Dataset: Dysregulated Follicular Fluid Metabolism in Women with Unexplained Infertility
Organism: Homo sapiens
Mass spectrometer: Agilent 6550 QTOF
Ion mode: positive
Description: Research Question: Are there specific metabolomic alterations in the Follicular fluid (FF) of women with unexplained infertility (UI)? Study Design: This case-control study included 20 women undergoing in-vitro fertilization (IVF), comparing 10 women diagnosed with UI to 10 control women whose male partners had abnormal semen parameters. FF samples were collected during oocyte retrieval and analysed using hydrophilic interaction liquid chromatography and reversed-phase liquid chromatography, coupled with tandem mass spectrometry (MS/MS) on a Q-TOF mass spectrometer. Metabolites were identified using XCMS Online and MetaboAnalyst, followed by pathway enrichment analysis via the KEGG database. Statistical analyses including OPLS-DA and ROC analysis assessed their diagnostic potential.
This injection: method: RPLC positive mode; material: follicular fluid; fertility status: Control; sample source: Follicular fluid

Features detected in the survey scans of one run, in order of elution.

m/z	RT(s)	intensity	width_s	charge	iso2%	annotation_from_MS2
905.7436	721	2.0e4	19	-	-
718.8090	721	1.9e4	13	1	-
878.8088	724	2.5e5	31	1	15
881.7454	724	5.2e4	28	1	-
890.8077	724	3.9e4	34	1	-
580.6329	724	2.1e4	21	1	-
746.8397	724	1.9e4	12	1	-
916.8220	724	1.7e4	114	1	-
904.8257	727	5.5e5	41	1	26
954.8373	727	2.3e4	41	1	-
907.7608	727	1.7e4	18	1	-
813.6784	730	2.0e6	43	1	-	SM 42:2;O2, C47H93N2O6P [M+H]+
369.3486	730	1.4e6	38	1	3	C27H45+
787.6627	730	1.1e6	43	1	15
930.8398	730	1.3e5	34	1	-
827.6914	730	5.1e4	49	1	-
608.6641	730	2.8e4	15	1	10
815.6937	733	9.2e5	63	1	11	SM 42:1;O2, C47H95N2O6P [M+H]+
801.6786	733	4.4e5	50	1	12
878.6942	733	1.7e5	39	-	-
879.7112	733	8.6e4	39	1	-
852.6762	733	7.7e4	42	1	-
664.7259	733	2.5e4	12	1	-
902.6955	733	2.0e4	43	-	-
904.7130	736	2.8e4	38	1	-
692.7573	736	2.4e4	19	1	-
510.5553	736	1.9e4	19	1	-
906.7257	736	1.8e4	35	-	-
671.5682	739	1.2e5	31	1	21
695.5679	739	3.3e4	31	1	24
538.5853	739	1.7e4	18	1	-
666.6122	742	9.8e4	34	1	13	C45H80NO2+
835.6592	742	7.6e4	44	1	-	C47H93N2NaO6P+
690.6111	742	2.5e4	36	1	-
482.9494	745	2.2e4	21	2	-
818.7043	745	1.9e4	69	1	-
718.6440	748	2.1e5	81	1	19
680.6273	748	4.2e4	54	1	19
421.3130	748	3.9e4	96	1	-
823.6575	748	2.7e4	50	-	-
376.2553	748	2.6e4	80	1	-
692.6260	748	1.8e4	81	1	-
694.6447	752	5.1e5	70	1	16
344.2087	752	2.3e4	101	1	-	C23H26N3+
837.6740	755	8.0e4	51	1	16	C47H95N2NaO6P+
315.2284	755	5.1e4	89	1	-	C21H31O2+
829.7053	755	2.8e4	76	-	-
359.2273	755	1.8e4	101	-	-
384.0784	774	3.7e4	124	1	-
430.3759	777	1.7e4	120	1	-
282.2764	877	1.8e4	262	-	-
565.5620	885	1.6e5	258	1	-
538.5339	897	6.9e4	262	-	-
709.5085	901	4.1e4	255	1	-
544.4516	905	1.7e4	263	-	-
583.5910	908	3.9e4	236	-	-
464.3688	945	4.3e4	250	-	-
684.6076	945	2.1e4	239	1	15
537.5311	948	2.0e5	262	-	-
304.2968	948	1.8e4	270	-	-
712.6393	953	1.7e4	239	-	-
611.6221	961	4.3e4	233	-	-
656.5764	961	1.8e4	243	-	-
582.5882	964	1.0e5	236	-	-
663.4476	964	2.0e4	267	-	-	C42H64O4P+
593.5922	968	2.7e4	258	-	-	C38H77N2O2+
824.7617	971	1.9e4	227	-	-
610.6193	976	1.1e5	236	-	-	C38H80N3O2+
708.5057	976	9.3e4	255	-	-
436.3378	976	5.1e4	257	-	-
638.6495	979	2.5e4	236	-	-
127.0981	984	1.7e4	206	-	-
324.2133	987	2.8e4	263	1	-
460.2649	992	3.8e4	263	1	-	C26H38NO6+
596.6022	992	1.7e4	227	1	-
338.3389	995	3.0e5	63	1	3	C22H44NO+
520.3484	995	4.2e4	16	1	-
158.1519	995	3.0e4	263	1	-
391.2803	995	2.3e4	264	-	-	C24H39O4+
310.3072	995	1.7e4	246	1	-
383.3961	1000	1.6e5	199	1	3
149.0216	1000	2.6e4	273	-	-
274.2710	1000	2.3e4	276	1	-
407.2655	1000	1.8e4	251	-	-
703.5684	1008	2.1e4	23	1	-
524.3664	1012	1.1e5	23	1	5	LPC 18:0, C26H54NO7P [M+H]+
496.3360	1018	3.8e5	23	1	3	LPC 16:0, C24H50NO7P [M+H]+
520.3356	1018	8.3e4	28	1	-
522.3498	1018	4.1e4	23	1	-	LPC 18:1, C26H52NO7P [M+H]+
544.3347	1018	3.7e4	23	1	-	C26H52NNaO7P+
129.9922	1018	3.5e4	52	-	-
518.3168	1018	1.7e4	23	1	-	C24H50NNaO7P+
102.1263	1023	1.3e5	234	1	-
143.0000	1023	9.4e4	41	-	-
108.0796	1023	1.7e4	28	1	-
104.1057	1026	4.2e4	27	1	-
113.1058	1044	2.1e4	14	1	-
179.0638	1050	4.3e4	40	1	19
129.1006	1057	5.3e4	14	1	-
198.9993	1057	3.6e4	57	-	-
